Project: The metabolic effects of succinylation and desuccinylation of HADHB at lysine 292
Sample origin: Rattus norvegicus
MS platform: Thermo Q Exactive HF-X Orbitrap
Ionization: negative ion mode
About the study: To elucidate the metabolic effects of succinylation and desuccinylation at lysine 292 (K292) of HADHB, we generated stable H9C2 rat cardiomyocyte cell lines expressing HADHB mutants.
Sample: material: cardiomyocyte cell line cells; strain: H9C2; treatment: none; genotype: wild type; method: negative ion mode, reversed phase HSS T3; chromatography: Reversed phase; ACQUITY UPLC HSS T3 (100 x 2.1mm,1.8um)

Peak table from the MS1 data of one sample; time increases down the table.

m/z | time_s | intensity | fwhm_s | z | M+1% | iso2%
135.8938 | 346 | 8.1e5 | 28 | - | - | -
226.1803 | 346 | 7.4e5 | 10 | - | - | -
207.0872 | 346 | 6.0e5 | 3 | - | - | -
285.2700 | 346 | 5.4e5 | 31 | - | - | -
788.5355 | 346 | 5.3e5 | 11 | - | - | -
177.9119 | 346 | 5.1e5 | 11 | - | - | -
193.0856 | 347 | 5.5e6 | 4 | 1 | 10 | -
153.1276 | 347 | 4.6e6 | 4 | - | - | -
227.1276 | 347 | 3.3e6 | 10 | - | - | -
209.1069 | 347 | 2.3e6 | 8 | 1 | 22 | -
179.1070 | 347 | 1.7e6 | 4 | - | - | -
634.2857 | 347 | 8.6e5 | 11 | - | - | -
281.0845 | 347 | 7.9e5 | 5 | - | - | -
189.1127 | 347 | 6.8e5 | 3 | - | - | -
175.0757 | 347 | 5.4e5 | 4 | - | - | -
169.1223 | 347 | 5.2e5 | 11 | - | - | -
329.2326 | 348 | 3.8e6 | 13 | 1 | 22 | -
201.9561 | 348 | 1.7e6 | 38 | - | - | -
84.0079 | 348 | 8.7e5 | 39 | - | - | -
619.2856 | 348 | 7.9e5 | 28 | - | - | -
570.2847 | 348 | 6.4e5 | 5 | - | - | -
688.5458 | 348 | 5.4e5 | 10 | - | - | -
201.1484 | 349 | 1.2e6 | 5 | - | - | -
163.0390 | 349 | 1.1e6 | 5 | - | - | -
820.5975 | 349 | 8.5e5 | 18 | - | - | -
483.2732 | 349 | 7.7e5 | 5 | - | - | -
195.0651 | 349 | 6.8e5 | 4 | - | - | -
132.8990 | 349 | 5.2e5 | 7 | - | - | -
225.1485 | 349 | 1.7e6 | 11 | - | - | -
320.1848 | 349 | 1.2e6 | 3 | - | - | -
846.6216 | 349 | 9.6e5 | 4 | - | - | -
546.2816 | 349 | 8.5e5 | 11 | - | - | -
843.5921 | 349 | 7.2e5 | 17 | - | - | -
266.1474 | 349 | 5.8e5 | 5 | - | - | -
115.9196 | 349 | 5.6e5 | 29 | - | - | -
330.1335 | 349 | 5.4e5 | 5 | - | - | -
747.5052 | 349 | 4.5e5 | 14 | - | - | -
452.2770 | 349 | 4.5e5 | 17 | - | - | -
258.1525 | 350 | 4.1e6 | 11 | 1 | 17 | -
751.5473 | 350 | 7.9e5 | 16 | - | - | -
857.5190 | 350 | 7.2e5 | 8 | - | - | -
773.5279 | 350 | 7.0e5 | 19 | - | - | -
321.1845 | 350 | 6.5e5 | 3 | - | - | -
249.1498 | 350 | 5.6e5 | 30 | - | - | -
195.1380 | 351 | 2.1e6 | 8 | - | - | -
309.2784 | 351 | 1.1e6 | 20 | - | - | -
766.5314 | 351 | 9.6e5 | 15 | - | - | -
776.5623 | 351 | 7.6e5 | 10 | - | - | -
159.9384 | 351 | 7.5e5 | 17 | - | - | -
323.1491 | 351 | 6.1e5 | 8 | - | - | -
227.1640 | 351 | 5.8e5 | 27 | - | - | -
274.2017 | 352 | 6.0e6 | 3 | - | - | -
818.5958 | 352 | 4.0e6 | 16 | - | - | -
239.1284 | 352 | 3.4e6 | 7 | - | - | -
207.1021 | 352 | 2.8e6 | 4 | - | - | -
255.1599 | 352 | 2.6e6 | 5 | - | - | -
523.2869 | 352 | 1.3e6 | 20 | - | - | -
149.0086 | 353 | 5.9e6 | 5 | - | - | -
165.0398 | 353 | 4.7e6 | 6 | - | - | -
327.2155 | 353 | 4.0e6 | 6 | 1 | 31 | -
227.0213 | 353 | 3.5e6 | 5 | - | - | -
93.0001 | 354 | 4.0e6 | 4 | - | - | -
217.0865 | 354 | 3.9e6 | 4 | - | - | -
763.5917 | 354 | 3.9e6 | 17 | - | - | -
225.0056 | 354 | 2.7e6 | 5 | - | - | -
242.0392 | 354 | 2.4e6 | 5 | - | - | -
96.9722 | 354 | 1.8e6 | 8 | - | - | -
765.5415 | 354 | 1.4e6 | 12 | - | - | -
743.5390 | 354 | 1.3e6 | 5 | - | - | -
115.0024 | 354 | 1.2e6 | 6 | - | - | -
321.0606 | 355 | 3.1e6 | 5 | - | - | -
177.0374 | 355 | 2.6e6 | 4 | - | - | -
582.3747 | 355 | 2.2e6 | 17 | - | - | -
764.5367 | 355 | 1.6e6 | 23 | - | - | -
283.0487 | 355 | 1.3e6 | 4 | - | - | -
131.0897 | 355 | 1.3e6 | 92 | - | - | -
790.5590 | 355 | 4.2e6 | 21 | - | - | -
844.6085 | 355 | 2.1e6 | 21 | - | - | -
199.1692 | 355 | 1.9e6 | 239 | - | - | -
219.1021 | 356 | 4.2e6 | 3 | - | - | -
289.1211 | 356 | 2.8e6 | 4 | - | - | -
816.5759 | 356 | 2.8e6 | 17 | - | - | -
177.0913 | 356 | 2.4e6 | 3 | - | - | -
723.5148 | 356 | 1.7e6 | 6 | - | - | -
597.3057 | 356 | 1.3e6 | 11 | - | - | -
287.2218 | 357 | 5.5e6 | 4 | - | - | -
195.8100 | 357 | 1.2e6 | 27 | - | - | -
229.0869 | 358 | 2.5e6 | 4 | - | - | -
191.1065 | 358 | 1.8e6 | 9 | - | - | -
130.0496 | 358 | 9.3e5 | 5 | - | - | -
529.2420 | 358 | 3.4e6 | 5 | 1 | 54 | -
191.0188 | 358 | 1.9e6 | 10 | - | - | -
96.9652 | 358 | 1.4e6 | 11 | - | - | -
311.1860 | 358 | 1.3e6 | 4 | - | - | -
201.9568 | 358 | 1.1e6 | 4 | - | - | -
91.5165 | 359 | 6.2e6 | 3 | - | - | -
102.8293 | 359 | 5.8e6 | 6 | - | - | -
114.9331 | 359 | 5.6e6 | 93 | - | - | -
91.6280 | 359 | 4.5e6 | 3 | - | - | -
91.7359 | 359 | 4.5e6 | 3 | - | - | -
205.9013 | 359 | 4.2e6 | 3 | - | - | -
511.2270 | 359 | 4.1e6 | 5 | - | - | -
103.0760 | 359 | 3.5e6 | 5 | - | - | -
206.1525 | 359 | 3.3e6 | 3 | - | - | -
187.1335 | 359 | 3.2e6 | 8 | - | - | -
512.2336 | 359 | 3.0e6 | 5 | - | - | -
531.2606 | 359 | 2.7e6 | 7 | - | - | -
99.9247 | 359 | 2.4e6 | 50 | - | - | -
103.0800 | 359 | 2.2e6 | 5 | - | - | -
308.0989 | 359 | 2.1e6 | 18 | - | - | -
111.8192 | 359 | 1.6e6 | 4 | - | - | -
446.2746 | 359 | 1.5e6 | 5 | - | - | -
407.2797 | 360 | 4.8e6 | 5 | 1 | 38 | -
223.1330 | 360 | 3.8e6 | 6 | - | - | -
118.9258 | 360 | 3.6e6 | 82 | - | - | -
283.1104 | 360 | 2.7e6 | 6 | - | - | -
350.1082 | 360 | 1.6e6 | 7 | - | - | -
89.0266 | 360 | 1.2e6 | 12 | - | - | -
229.2139 | 360 | 1.1e6 | 29 | - | - | -
229.1805 | 361 | 4.2e6 | 5 | - | - | -
469.2622 | 361 | 3.0e6 | 7 | - | - | -
133.0647 | 361 | 1.5e6 | 5 | - | - | -
146.0363 | 361 | 4.1e6 | 4 | - | - | -
507.2914 | 361 | 1.6e6 | 10 | - | - | -
557.4281 | 362 | 4.5e6 | 3 | - | - | -
155.0255 | 362 | 3.8e6 | 5 | - | - | -
309.1707 | 362 | 3.2e6 | 9 | - | - | -
249.1131 | 362 | 2.6e6 | 5 | - | - | -
155.8644 | 362 | 2.1e6 | 71 | - | - | -
282.2073 | 362 | 1.4e6 | 3 | - | - | -
193.0859 | 362 | 1.4e6 | 18 | - | - | -
243.0620 | 362 | 1.2e6 | 36 | - | - | -
721.5029 | 362 | 1.1e6 | 8 | - | - | -
265.1649 | 363 | 4.1e6 | 2 | - | - | -
239.1644 | 363 | 2.6e6 | 23 | - | - | -
281.2487 | 363 | 2.4e6 | 249 | - | - | -
149.0085 | 363 | 1.8e6 | 5 | - | - | -
157.0234 | 363 | 1.4e6 | 4 | - | - | -
94.9239 | 364 | 1.1e6 | 11 | - | - | -
287.2219 | 364 | 5.8e6 | 8 | - | - | -
112.0506 | 364 | 4.8e6 | 334 | - | - | -
549.1024 | 364 | 1.4e6 | 3 | - | - | -
255.1598 | 364 | 1.4e6 | 9 | - | - | -
234.9756 | 364 | 1.3e6 | 14 | - | - | -
242.1757 | 364 | 1.2e6 | 12 | - | - | -
647.3102 | 364 | 1.1e6 | 7 | - | - | -
320.0728 | 364 | 9.6e5 | 6 | - | - | -
265.1444 | 365 | 3.6e6 | 5 | - | - | -
203.1277 | 365 | 1.2e6 | 4 | - | - | -
197.8072 | 365 | 1.2e6 | 22 | - | - | -
225.0615 | 365 | 1.0e6 | 18 | - | - | -
225.1114 | 365 | 9.8e5 | 6 | - | - | -
104.0341 | 365 | 9.2e5 | 8 | - | - | -
254.1477 | 365 | 6.6e5 | 14 | - | - | -
199.8043 | 365 | 6.2e5 | 15 | - | - | -
194.1179 | 366 | 5.8e6 | 5 | - | - | -
117.0180 | 366 | 4.2e6 | 8 | - | - | -
180.0659 | 366 | 1.4e6 | 10 | - | - | -
505.2067 | 366 | 1.3e6 | 5 | - | - | -
105.0181 | 366 | 1.3e6 | 40 | - | - | -
481.1631 | 366 | 1.2e6 | 6 | - | - | -
207.1022 | 366 | 1.2e6 | 10 | - | - | -
102.0186 | 366 | 1.1e6 | 9 | - | - | -
211.0353 | 366 | 1.1e6 | 8 | - | - | -
277.0333 | 366 | 9.3e5 | 12 | - | - | -
201.1122 | 366 | 6.9e5 | 13 | - | - | -
141.0908 | 366 | 6.4e5 | 5 | - | - | -
96.9625 | 366 | 5.0e5 | 8 | - | - | -
269.1210 | 367 | 2.8e6 | 5 | - | - | -
229.1436 | 367 | 2.7e6 | 8 | - | - | -
155.0703 | 367 | 1.7e6 | 7 | - | - | -
172.1053 | 367 | 9.2e5 | 14 | - | - | -
179.1066 | 367 | 6.6e5 | 8 | - | - | -
185.1539 | 367 | 6.6e5 | 16 | - | - | -
153.8677 | 367 | 3.1e6 | 32 | - | - | -
201.1482 | 367 | 3.1e6 | 12 | - | - | -
571.2875 | 367 | 1.4e6 | 16 | - | - | -
283.2442 | 367 | 8.5e5 | 6 | - | - | -
132.9454 | 367 | 7.1e5 | 10 | - | - | -
379.0106 | 368 | 1.2e6 | 13 | - | - | -
281.1750 | 368 | 8.1e5 | 22 | - | - | -
127.0388 | 368 | 8.0e5 | 15 | - | - | -
570.2847 | 368 | 7.9e5 | 3 | - | - | -
331.1429 | 368 | 7.3e5 | 15 | - | - | -
125.0960 | 368 | 6.0e5 | 8 | - | - | -
409.2716 | 368 | 6.0e5 | 7 | - | - | -
195.1382 | 368 | 5.7e5 | 4 | - | - | -
221.1535 | 369 | 5.5e6 | 4 | - | - | -
220.1463 | 369 | 3.4e6 | 4 | - | - | -
329.1528 | 369 | 2.0e6 | 4 | - | - | -
269.2481 | 369 | 1.0e6 | 32 | - | - | -
232.9750 | 369 | 1.0e6 | 15 | - | - | -
485.6810 | 369 | 8.0e5 | 14 | - | - | -
201.9562 | 369 | 7.7e5 | 17 | - | - | -
330.1327 | 369 | 7.3e5 | 5 | - | - | -
75.0077 | 369 | 6.9e5 | 7 | - | - | -
149.0454 | 369 | 6.5e5 | 9 | - | - | -
127.0751 | 369 | 5.8e5 | 7 | - | - | -
329.2328 | 370 | 1.6e6 | 13 | - | - | -
279.1591 | 370 | 1.5e6 | 20 | - | - | -
